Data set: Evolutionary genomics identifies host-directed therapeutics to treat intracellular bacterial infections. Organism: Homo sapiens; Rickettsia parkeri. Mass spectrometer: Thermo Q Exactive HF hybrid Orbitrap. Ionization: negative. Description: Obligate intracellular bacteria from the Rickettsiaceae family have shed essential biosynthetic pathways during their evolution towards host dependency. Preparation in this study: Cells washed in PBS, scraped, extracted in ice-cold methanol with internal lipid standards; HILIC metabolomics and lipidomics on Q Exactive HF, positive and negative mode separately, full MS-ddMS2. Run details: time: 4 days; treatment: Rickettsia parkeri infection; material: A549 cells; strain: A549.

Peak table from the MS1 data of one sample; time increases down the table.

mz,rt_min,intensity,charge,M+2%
369.2408,11.98,5.4e5,-,-
1003.8090,11.98,5.0e5,-,-
596.5466,11.98,2.3e5,-,-
759.6184,11.98,2.3e5,-,-
1106.8964,11.98,2.3e5,1,-
717.5716,11.98,1.9e5,-,-
978.7668,11.98,1.9e5,-,-
374.2734,11.99,2.6e5,-,-
988.7958,12.00,3.4e5,1,-
363.2521,12.01,2.9e5,-,-
423.4210,12.01,2.0e5,-,-
1004.9571,12.01,1.9e5,-,-
777.5936,12.02,7.2e5,-,-
623.5741,12.02,5.6e5,-,-
368.2431,12.02,4.2e5,-,-
587.5085,12.02,3.8e5,-,-
1003.8529,12.02,3.6e5,-,-
831.6585,12.02,2.8e5,-,-
1056.8798,12.02,9.8e5,1,-
1004.8556,12.02,9.4e5,1,26
987.7926,12.02,4.9e5,-,-
805.6248,12.02,4.6e5,-,-
351.2518,12.02,3.5e5,-,-
1181.8677,12.02,2.1e5,-,-
1013.8778,12.02,1.8e5,-,-
1001.8078,12.03,1.6e6,1,-
577.4154,12.03,2.7e5,-,-
977.8318,12.03,2.6e5,1,-
850.6362,12.03,2.3e5,-,-
239.1287,12.03,2.2e5,-,-
936.7320,12.03,2.1e5,-,-
1180.8650,12.03,1.8e5,-,-
819.6408,12.04,1.2e6,-,-
891.6807,12.04,1.1e6,-,-
527.4476,12.04,4.1e5,-,-
941.7829,12.04,3.4e5,-,-
405.2680,12.04,3.2e5,-,-
508.3761,12.04,2.6e5,-,-
969.6727,12.04,2.0e5,1,-
993.6941,12.04,1.9e5,-,-
